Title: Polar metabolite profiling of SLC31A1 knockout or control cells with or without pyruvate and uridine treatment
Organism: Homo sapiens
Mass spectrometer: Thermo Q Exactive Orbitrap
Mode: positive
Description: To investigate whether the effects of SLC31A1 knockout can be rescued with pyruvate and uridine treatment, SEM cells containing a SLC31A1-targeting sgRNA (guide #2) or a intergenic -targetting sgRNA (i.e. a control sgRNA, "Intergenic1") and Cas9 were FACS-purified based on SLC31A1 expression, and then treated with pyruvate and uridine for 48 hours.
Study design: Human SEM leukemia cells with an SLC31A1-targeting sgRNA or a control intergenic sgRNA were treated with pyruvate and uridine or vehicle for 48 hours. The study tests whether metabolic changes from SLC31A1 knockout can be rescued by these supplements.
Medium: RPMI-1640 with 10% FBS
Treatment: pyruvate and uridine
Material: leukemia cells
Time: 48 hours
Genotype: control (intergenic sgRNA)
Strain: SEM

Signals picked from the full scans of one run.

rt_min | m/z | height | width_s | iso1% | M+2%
12.70 | 394.096 | 6.0e4 | 17 | - | -
12.70 | 313.018 | 3.2e4 | 12 | - | -
12.73 | 393.003 | 9.6e4 | 17 | - | -
12.73 | 386.995 | 7.8e4 | 17 | - | -
12.73 | 503.064 | 5.1e4 | 42 | - | -
12.73 | 600.139 | 4.4e4 | 100 | - | -
12.73 | 201.087 | 3.2e4 | 22 | - | -
12.75 | 347.071 | 1.6e5 | 12 | 13 | -
12.75 | 230.113 | 1.2e5 | 131 | - | -
12.75 | 249.108 | 1.0e5 | 5 | - | -
12.75 | 534.130 | 9.6e4 | 32 | - | -
12.75 | 231.097 | 6.2e4 | 8 | - | -
12.75 | 258.110 | 4.0e4 | 8 | - | -
12.75 | 219.097 | 2.7e4 | 101 | - | -
12.75 | 387.053 | 2.7e4 | 48 | - | -
12.78 | 557.072 | 2.8e4 | 23 | - | -
12.81 | 535.093 | 3.6e4 | 49 | - | -
12.81 | 369.053 | 2.9e4 | 8 | - | -
12.83 | 416.082 | 3.1e4 | 48 | - | -
12.86 | 161.128 | 2.8e5 | 23 | 9 | -
12.86 | 144.102 | 1.1e5 | 25 | - | -
12.86 | 520.104 | 7.2e4 | 22 | - | -
12.86 | 552.120 | 4.2e4 | 26 | - | -
12.88 | 533.114 | 3.8e4 | 49 | - | -
12.88 | 556.140 | 3.6e4 | 31 | - | -
12.91 | 368.081 | 4.1e4 | 35 | - | -
12.91 | 190.993 | 2.8e4 | 20 | - | -
12.91 | 547.092 | 2.7e4 | 46 | - | -
12.96 | 172.982 | 7.4e4 | 20 | - | -
12.99 | 339.054 | 1.5e5 | 31 | 12 | -
12.99 | 356.081 | 1.4e5 | 15 | 15 | -
12.99 | 457.058 | 3.8e4 | 31 | - | -
12.99 | 377.010 | 3.3e4 | 28 | - | -
13.01 | 373.036 | 3.7e4 | 36 | - | -
13.06 | 234.982 | 9.4e4 | 25 | - | -
13.06 | 391.047 | 5.2e4 | 19 | - | -
13.06 | 678.124 | 2.9e4 | 11 | - | -
13.06 | 827.918 | 2.9e4 | 34 | - | -
13.09 | 102.074 | 5.9e4 | 48 | - | -
13.09 | 386.092 | 2.7e4 | 25 | - | -
13.17 | 338.071 | 1.5e5 | 17 | 12 | -
13.17 | 343.026 | 1.0e5 | 15 | - | -
13.19 | 406.096 | 6.2e4 | 17 | - | -
13.22 | 567.116 | 3.1e4 | 20 | - | -
13.24 | 411.052 | 3.0e4 | 22 | - | -
13.27 | 347.071 | 9.4e4 | 15 | - | -
13.29 | 100.087 | 2.8e5 | 46 | 5 | -
13.32 | 366.039 | 1.9e5 | 15 | 12 | -
13.32 | 380.128 | 5.4e4 | 14 | - | -
13.32 | 988.465 | 4.8e4 | 23 | - | -
13.32 | 322.056 | 3.8e4 | 11 | - | -
13.32 | 362.029 | 3.6e4 | 14 | - | -
13.32 | 654.128 | 3.0e4 | 20 | - | -
13.32 | 400.053 | 2.9e4 | 8 | - | -
13.32 | 152.034 | 2.7e4 | 28 | - | -
13.35 | 276.071 | 2.3e5 | 12 | 10 | -
13.35 | 194.045 | 2.2e5 | 12 | 11 | -
13.35 | 212.055 | 1.6e5 | 12 | - | -
13.35 | 286.055 | 1.5e5 | 12 | - | -
13.35 | 258.060 | 1.2e5 | 12 | - | -
13.35 | 339.102 | 5.0e4 | 12 | - | -
13.35 | 441.134 | 5.0e4 | 12 | - | -
13.35 | 660.171 | 4.4e4 | 8 | - | -
13.35 | 388.022 | 4.3e4 | 11 | - | -
13.35 | 166.050 | 4.1e4 | 22 | - | -
13.35 | 240.050 | 3.8e4 | 14 | - | -
13.35 | 407.053 | 3.6e4 | 14 | 41 | -
13.35 | 464.003 | 2.9e4 | 8 | - | -
13.35 | 425.139 | 2.9e4 | 12 | - | -
13.35 | 687.103 | 2.7e4 | 8 | - | -
13.37 | 385.071 | 6.9e4 | 14 | - | -
13.37 | 176.034 | 3.5e4 | 14 | - | -
13.37 | 129.018 | 2.7e4 | 12 | - | -
13.40 | 456.097 | 8.9e4 | 20 | 14 | -
13.40 | 382.013 | 3.2e4 | 15 | - | -
13.42 | 481.081 | 6.9e4 | 22 | - | -
13.45 | 203.103 | 2.7e5 | 62 | - | -
13.45 | 147.113 | 2.1e5 | 8 | - | -
13.45 | 988.641 | 5.4e4 | 9 | - | -
13.47 | 443.093 | 3.6e4 | 14 | - | -
13.53 | 246.181 | 9.3e4 | 22 | - | -
13.53 | 204.106 | 2.7e4 | 53 | - | -
13.58 | 154.124 | 1.0e5 | 20 | - | -
13.58 | 136.100 | 4.6e4 | 20 | - | -
13.60 | 84.081 | 3.5e4 | 22 | - | -
13.63 | 147.113 | 3.9e5 | 14 | 7 | -
13.63 | 393.003 | 5.1e4 | 19 | - | -
13.63 | 90.094 | 3.9e4 | 17 | - | -
13.66 | 349.039 | 7.3e4 | 23 | - | -
13.66 | 199.091 | 4.0e4 | 23 | - | -
13.68 | 371.020 | 1.7e5 | 19 | 15 | -
13.71 | 366.065 | 3.6e5 | 17 | 13 | -
13.71 | 714.721 | 8.4e4 | 8 | - | -
13.71 | 412.071 | 5.0e4 | 17 | - | -
13.71 | 386.995 | 4.3e4 | 14 | - | -
13.73 | 394.096 | 2.8e4 | 20 | - | -
13.73 | 432.097 | 2.7e4 | 20 | - | -
13.73 | 331.029 | 2.7e4 | 15 | - | -
13.81 | 779.511 | 6.0e4 | 11 | - | -
13.81 | 714.638 | 6.0e4 | 29 | - | -
13.84 | 779.694 | 5.0e4 | 40 | - | -
13.84 | 396.075 | 3.0e4 | 34 | - | -
13.86 | 401.031 | 3.9e4 | 31 | - | -
13.89 | 343.026 | 6.9e4 | 14 | - | -
13.89 | 714.805 | 5.7e4 | 37 | - | -
13.89 | 281.028 | 3.5e4 | 31 | - | -
13.91 | 70.065 | 8.0e4 | 8 | - | -
13.91 | 779.785 | 5.0e4 | 11 | - | -
13.91 | 714.971 | 3.6e4 | 20 | - | -
13.94 | 714.553 | 5.8e4 | 23 | - | -
13.94 | 321.044 | 4.5e4 | 12 | - | -
13.94 | 857.461 | 3.7e4 | 8 | - | -
13.94 | 828.418 | 2.7e4 | 36 | - | -
13.97 | 560.106 | 7.3e4 | 22 | 31 | -
13.97 | 75.075 | 2.7e4 | 9 | - | -
13.99 | 175.056 | 8.2e4 | 20 | - | -
13.99 | 186.196 | 4.8e4 | 411 | - | -
13.99 | 857.562 | 4.2e4 | 15 | - | -
14.02 | 779.421 | 5.1e4 | 22 | - | -
14.02 | 627.116 | 4.6e4 | 17 | - | -
14.02 | 198.149 | 3.3e4 | 261 | - | -
14.04 | 484.092 | 3.8e4 | 17 | - | -
14.04 | 175.142 | 3.3e4 | 31 | - | -
14.04 | 175.134 | 2.8e4 | 23 | - | -
14.07 | 118.086 | 3.9e5 | 23 | - | -
14.07 | 185.118 | 8.5e4 | 12 | - | -
14.07 | 175.129 | 8.5e4 | 26 | - | -
14.07 | 219.109 | 4.4e4 | 19 | - | -
14.09 | 130.097 | 3.3e5 | 23 | - | -
14.09 | 167.104 | 1.0e5 | 22 | - | -
14.09 | 175.059 | 8.9e4 | 15 | - | -
14.09 | 154.044 | 6.2e4 | 416 | - | -
14.09 | 187.131 | 4.9e4 | 23 | - | -
14.09 | 779.603 | 4.6e4 | 34 | - | -
14.09 | 73.063 | 3.6e4 | 12 | - | -
14.09 | 709.786 | 2.9e4 | 34 | - | -
14.09 | 186.149 | 2.7e4 | 257 | - | -
14.09 | 114.111 | 2.7e4 | 125 | - | -
14.12 | 175.112 | 2.7e5 | 25 | - | -
14.12 | 175.127 | 2.5e5 | 25 | - | -
14.12 | 70.065 | 1.7e5 | 23 | - | -
14.12 | 184.181 | 1.7e5 | 499 | - | -
14.12 | 207.109 | 1.4e5 | 20 | - | -
14.12 | 219.082 | 1.4e5 | 23 | - | -
14.12 | 185.135 | 7.7e4 | 19 | - | -
14.12 | 218.186 | 5.4e4 | 29 | - | -
14.12 | 157.108 | 5.2e4 | 23 | - | -
14.12 | 175.106 | 4.5e4 | 17 | - | -
14.12 | 714.887 | 4.4e4 | 12 | - | -
14.12 | 248.123 | 4.1e4 | 59 | - | -
14.12 | 179.090 | 4.0e4 | 22 | - | -
14.12 | 229.091 | 3.9e4 | 25 | - | -
14.12 | 237.196 | 2.9e4 | 285 | - | -
14.14 | 102.055 | 3.9e5 | 358 | - | -
14.14 | 184.130 | 1.5e5 | 23 | - | -
14.14 | 138.105 | 1.0e5 | 23 | - | -
14.14 | 213.075 | 4.4e4 | 17 | - | -
14.14 | 229.199 | 4.3e4 | 316 | - | -
14.14 | 74.023 | 3.3e4 | 19 | - | -
14.14 | 87.079 | 2.7e4 | 14 | - | -
14.17 | 175.125 | 1.6e5 | 26 | - | -
14.17 | 116.071 | 1.2e5 | 25 | - | -
14.17 | 185.119 | 8.7e4 | 17 | - | -
14.17 | 253.096 | 8.5e4 | 23 | - | -
14.17 | 75.075 | 6.2e4 | 17 | - | -
14.17 | 315.174 | 5.1e4 | 259 | - | -
14.17 | 101.060 | 4.3e4 | 297 | - | -
14.17 | 391.051 | 3.1e4 | 19 | - | -
14.17 | 235.056 | 2.9e4 | 22 | - | -
14.20 | 163.071 | 6.4e4 | 107 | - | -
14.20 | 238.115 | 6.1e4 | 23 | - | -
14.20 | 175.096 | 3.7e4 | 17 | - | -
14.20 | 415.008 | 3.0e4 | 325 | - | -
14.20 | 187.180 | 2.9e4 | 133 | - | -
14.20 | 237.081 | 2.9e4 | 22 | - | -
14.20 | 175.147 | 2.7e4 | 14 | - | -
14.25 | 521.063 | 8.0e4 | 17 | 19 | -
14.25 | 138.091 | 4.7e4 | 452 | - | -
14.25 | 185.061 | 2.7e4 | 19 | - | -
14.27 | 185.120 | 5.5e4 | 9 | - | -
14.27 | 714.971 | 3.0e4 | 12 | - | -
14.27 | 227.212 | 2.8e4 | 234 | - | -
14.27 | 509.076 | 2.7e4 | 43 | - | -
14.27 | 273.253 | 2.7e4 | 115 | - | -
14.30 | 311.178 | 4.6e4 | 136 | - | -
14.30 | 294.226 | 3.8e4 | 338 | - | -
14.33 | 98.096 | 4.0e4 | 208 | - | -
14.33 | 172.116 | 3.6e4 | 164 | - | -
14.35 | 828.251 | 3.4e4 | 57 | - | -
14.35 | 97.991 | 3.3e4 | 338 | - | -
14.38 | 526.103 | 6.7e4 | 43 | - | -
14.38 | 212.164 | 3.3e4 | 278 | - | -
14.38 | 142.123 | 3.3e4 | 258 | - | -
14.40 | 313.143 | 4.5e4 | 448 | - | -
14.43 | 714.637 | 3.7e4 | 11 | - | -
14.43 | 156.149 | 2.7e4 | 324 | - | -
14.45 | 241.154 | 4.7e4 | 402 | - | -
14.48 | 202.119 | 3.1e4 | 59 | - | -
14.48 | 828.084 | 2.7e4 | 36 | - | -
14.51 | 419.061 | 4.5e4 | 11 | - | -
14.53 | 158.081 | 2.7e4 | 206 | - | -
14.53 | 174.205 | 2.7e4 | 158 | - | -
14.58 | 189.135 | 7.4e4 | 25 | - | -
14.58 | 531.059 | 3.9e4 | 45 | - | -
14.61 | 190.119 | 4.3e4 | 50 | - | -
14.66 | 456.937 | 1.2e5 | 20 | 16 | -
14.69 | 472.911 | 2.7e4 | 17 | - | -
14.71 | 118.086 | 3.1e5 | 22 | - | -
14.71 | 228.232 | 3.5e4 | 341 | - | -
14.82 | 257.933 | 6.8e4 | 22 | - | -
14.84 | 710.072 | 3.8e4 | 50 | - | -
14.84 | 193.143 | 3.1e4 | 351 | - | -
14.95 | 129.066 | 5.3e4 | 109 | - | -
14.95 | 170.117 | 4.1e4 | 393 | - | -
15.00 | 505.063 | 4.8e4 | 14 | - | -
15.10 | 88.076 | 3.3e5 | 219 | - | -
15.10 | 146.165 | 3.0e5 | 82 | - | -
15.10 | 200.165 | 3.3e4 | 254 | - | -
15.13 | 118.086 | 3.0e5 | 23 | - | -
15.13 | 498.108 | 5.7e4 | 34 | - | -
15.13 | 798.992 | 5.2e4 | 28 | 41 | -
15.13 | 284.196 | 4.3e4 | 307 | - | -
15.13 | 221.113 | 2.9e4 | 29 | - | -
15.15 | 113.107 | 2.2e5 | 75 | - | -
15.15 | 111.092 | 2.0e5 | 70 | - | -
15.15 | 159.149 | 6.0e4 | 341 | - | -
15.18 | 157.133 | 6.7e4 | 486 | - | -
15.23 | 710.215 | 3.3e4 | 42 | - | -
15.26 | 118.086 | 3.0e5 | 6 | - | -
15.26 | 83.060 | 2.8e5 | 51 | - | -
15.33 | 185.165 | 3.7e4 | 99 | - | -
15.36 | 118.086 | 3.1e5 | 8 | - | -
15.49 | 168.123 | 2.7e4 | 294 | - | -
15.51 | 146.165 | 3.8e5 | 36 | - | -
15.51 | 118.086 | 2.8e5 | 16 | - | -
15.54 | 289.248 | 3.3e4 | 122 | - | -
15.67 | 304.899 | 3.2e4 | 160 | - | -
15.88 | 206.113 | 5.0e4 | 34 | - | -
15.88 | 124.041 | 4.0e4 | 311 | - | -
15.95 | 128.953 | 2.8e5 | 106 | - | -
15.98 | 280.983 | 4.9e4 | 162 | - | -
16.01 | 236.124 | 4.6e4 | 26 | - | -
16.01 | 552.101 | 3.8e4 | 22 | - | -
16.03 | 118.086 | 2.9e5 | 25 | - | -
16.06 | 200.088 | 3.0e4 | 54 | - | -
16.11 | 146.092 | 3.4e4 | 53 | - | -
16.16 | 118.086 | 2.9e5 | 6 | - | -
16.16 | 139.018 | 9.4e4 | 385 | - | -
16.16 | 162.087 | 5.3e4 | 47 | - | -
16.27 | 128.953 | 3.1e5 | 17 | - | -
16.29 | 298.993 | 3.0e4 | 129 | - | -
16.32 | 311.944 | 3.4e4 | 124 | - | -
16.34 | 352.970 | 3.0e4 | 127 | - | -
16.37 | 334.960 | 2.8e4 | 152 | - | -
16.39 | 370.980 | 2.7e4 | 127 | - | -
16.42 | 180.044 | 1.1e5 | 350 | - | -
16.45 | 375.936 | 8.3e4 | 148 | - | -
16.47 | 118.086 | 3.4e5 | 19 | - | -
16.47 | 83.060 | 2.5e5 | 11 | - | -
16.52 | 141.051 | 4.1e4 | 227 | - | -
16.55 | 83.060 | 2.4e5 | 8 | - | -
16.55 | 353.954 | 2.8e4 | 115 | - | -
16.58 | 400.886 | 4.7e4 | 163 | - | -
16.58 | 346.981 | 4.2e4 | 143 | - | -
16.58 | 256.983 | 3.7e4 | 138 | - | -
16.60 | 335.944 | 2.7e4 | 123 | - | -
16.63 | 293.004 | 4.1e4 | 123 | - | -
16.65 | 163.071 | 1.2e5 | 30 | - | -
16.71 | 182.077 | 1.6e5 | 267 | - | -
16.76 | 163.033 | 3.4e4 | 157 | - | -
16.78 | 274.994 | 7.3e4 | 157 | - | -
16.78 | 244.932 | 3.8e4 | 160 | - | -
16.86 | 129.139 | 2.4e5 | 99 | - | -
16.86 | 89.107 | 1.5e5 | 101 | - | -
16.86 | 709.929 | 2.8e4 | 48 | - | -
16.89 | 440.942 | 4.1e4 | 33 | - | -
16.89 | 390.876 | 2.9e4 | 98 | - | -
16.94 | 378.899 | 4.7e4 | 148 | - | -
16.94 | 239.027 | 4.6e4 | 143 | - | -
16.94 | 293.988 | 2.7e4 | 131 | - | -
16.96 | 367.092 | 3.2e4 | 81 | - | -
16.99 | 118.086 | 3.4e5 | 37 | - | -
16.99 | 111.092 | 2.2e5 | 78 | - | -
16.99 | 158.165 | 2.0e5 | 111 | 11 | -
17.02 | 122.006 | 4.0e4 | 163 | - | -
17.12 | 144.927 | 2.3e5 | 34 | - | -
17.12 | 351.936 | 1.0e5 | 124 | - | -
17.15 | 278.902 | 3.5e4 | 135 | - | -
17.15 | 208.154 | 3.3e4 | 351 | - | -
17.17 | 452.880 | 7.7e4 | 103 | 20 | -
17.17 | 221.017 | 6.6e4 | 220 | - | -
17.20 | 198.001 | 4.6e4 | 137 | - | -
17.22 | 322.909 | 4.9e4 | 169 | - | -
17.25 | 143.040 | 1.8e5 | 134 | - | -
17.25 | 135.076 | 7.8e4 | 37 | - | -
17.25 | 142.948 | 5.2e4 | 193 | - | -
17.25 | 166.084 | 2.9e4 | 26 | - | -
17.28 | 393.946 | 7.1e4 | 124 | - | -
17.28 | 119.040 | 4.4e4 | 90 | - | -
17.30 | 118.086 | 3.3e5 | 29 | - | -
17.30 | 89.107 | 1.7e5 | 36 | - | -
17.30 | 197.017 | 9.2e4 | 165 | - | -
17.33 | 137.050 | 3.4e4 | 87 | - | -
17.38 | 374.902 | 1.8e5 | 79 | 17 | -
17.38 | 297.959 | 8.3e4 | 132 | - | -
17.38 | 315.969 | 7.5e4 | 82 | - | -
17.38 | 438.840 | 6.0e4 | 40 | - | -
17.38 | 273.960 | 4.8e4 | 87 | - | -
17.38 | 418.892 | 4.3e4 | 56 | - | -
17.38 | 140.959 | 3.6e4 | 106 | - | -
17.38 | 344.891 | 3.2e4 | 65 | - | -
17.38 | 219.983 | 3.0e4 | 65 | - | -
17.41 | 179.060 | 5.8e4 | 81 | - | -
17.41 | 422.866 | 4.1e4 | 48 | - | -
17.43 | 161.050 | 1.4e5 | 134 | - | -
17.43 | 296.925 | 1.1e5 | 36 | - | -
17.43 | 164.930 | 8.1e4 | 36 | - | -
17.43 | 120.972 | 3.7e4 | 68 | - | -
17.43 | 203.956 | 3.7e4 | 47 | - | -
17.43 | 237.993 | 3.1e4 | 59 | - | -
17.46 | 362.897 | 5.4e4 | 14 | - | -
17.46 | 202.934 | 4.8e4 | 12 | - | -
17.46 | 266.914 | 3.5e4 | 37 | - | -
17.48 | 226.936 | 1.5e5 | 9 | - | -
17.48 | 218.949 | 7.4e4 | 14 | - | -
17.48 | 356.855 | 6.0e4 | 9 | - | -
17.48 | 184.920 | 4.8e4 | 28 | - | -
17.48 | 396.846 | 4.2e4 | 12 | - | -
17.48 | 322.878 | 3.7e4 | 6 | - | -
17.48 | 462.819 | 3.5e4 | 8 | - | -
17.48 | 266.897 | 3.1e4 | 9 | - | -
17.48 | 204.922 | 2.7e4 | 11 | - | -
17.51 | 464.842 | 7.3e4 | 8 | - | -
17.51 | 570.806 | 4.9e4 | 8 | - | -
17.54 | 130.142 | 3.1e4 | 45 | - | -
17.56 | 163.133 | 5.1e4 | 370 | - | -
17.56 | 176.092 | 3.7e4 | 158 | - | -
17.59 | 147.168 | 8.4e4 | 53 | - | -
17.59 | 312.907 | 2.7e4 | 6 | - | -
17.61 | 83.060 | 2.7e5 | 60 | - | -
17.61 | 329.004 | 7.3e4 | 414 | - | -
17.61 | 202.180 | 4.6e4 | 416 | - | -
17.61 | 751.765 | 3.3e4 | 6 | - | -
17.66 | 128.936 | 2.8e5 | 18 | - | -
17.66 | 378.878 | 9.2e4 | 9 | - | -
17.66 | 206.943 | 6.2e4 | 9 | - | -
17.69 | 186.944 | 1.8e5 | 12 | - | -
17.69 | 226.936 | 1.8e5 | 12 | - | -
17.69 | 128.944 | 1.4e5 | 6 | - | -
17.71 | 89.107 | 2.0e5 | 50 | - | -
17.71 | 248.931 | 9.7e4 | 6 | - | -
17.73 | 79.646 | 1.3e5 | 16 | - | -
17.73 | 70.753 | 1.0e5 | 6 | - | -
17.73 | 82.088 | 8.5e4 | 16 | - | -
17.76 | 72.081 | 2.7e5 | 109 | - | -
17.76 | 104.992 | 2.4e5 | 25 | - | -
17.76 | 302.904 | 2.1e5 | 26 | - | -
17.76 | 398.839 | 1.8e5 | 23 | - | -
17.76 | 292.908 | 1.5e5 | 44 | - | -
17.76 | 75.200 | 1.3e5 | 6 | - | -
17.76 | 327.007 | 1.0e5 | 243 | - | -
17.76 | 73.195 | 9.5e4 | 13 | - | -
17.78 | 84.963 | 3.8e5 | 10 | - | -
17.78 | 292.876 | 3.4e5 | 23 | - | -
17.78 | 128.937 | 3.2e5 | 23 | - | -
17.78 | 549.869 | 3.1e5 | 26 | - | -
17.78 | 111.092 | 2.8e5 | 128 | - | -
17.78 | 168.938 | 2.7e5 | 32 | - | -
17.78 | 340.901 | 2.7e5 | 9 | - | -
17.78 | 332.868 | 2.0e5 | 29 | - | -
17.78 | 209.942 | 1.5e5 | 32 | - | -
17.78 | 823.290 | 1.5e5 | 12 | - | -
17.78 | 142.967 | 1.2e5 | 15 | - | -
17.78 | 100.751 | 8.8e4 | 9 | - | -
17.81 | 426.866 | 3.7e5 | 28 | - | -
17.81 | 687.795 | 3.7e5 | 19 | - | -
17.81 | 531.831 | 3.3e5 | 25 | - | -
17.81 | 870.694 | 2.7e5 | 28 | - | -
17.81 | 168.953 | 2.6e5 | 31 | - | -
17.81 | 728.316 | 2.5e5 | 20 | 74 | -
17.81 | 519.837 | 2.3e5 | 16 | - | -
17.81 | 413.264 | 2.2e5 | 28 | - | -
17.81 | 750.294 | 1.8e5 | 20 | - | -
17.81 | 115.123 | 1.5e5 | 98 | - | -
17.81 | 82.089 | 1.4e5 | 19 | - | -
17.81 | 421.899 | 1.4e5 | 15 | - | -
17.81 | 253.931 | 1.3e5 | 12 | - | -
17.81 | 341.046 | 1.3e5 | 18 | - | -
17.81 | 77.642 | 1.3e5 | 15 | - | -
17.81 | 296.926 | 1.1e5 | 12 | - | -
17.83 | 340.901 | 3.7e5 | 10 | - | -
17.83 | 854.286 | 3.5e5 | 10 | - | -
17.83 | 234.823 | 3.2e5 | 28 | - | -
17.83 | 466.885 | 2.7e5 | 23 | - | -
17.83 | 572.803 | 2.7e5 | 16 | - | -
17.83 | 770.304 | 2.5e5 | 12 | - | -
17.83 | 593.805 | 2.4e5 | 20 | - | -
17.83 | 721.772 | 2.0e5 | 10 | - | -
17.83 | 249.965 | 2.0e5 | 20 | - | -
17.83 | 75.200 | 1.8e5 | 12 | - | -
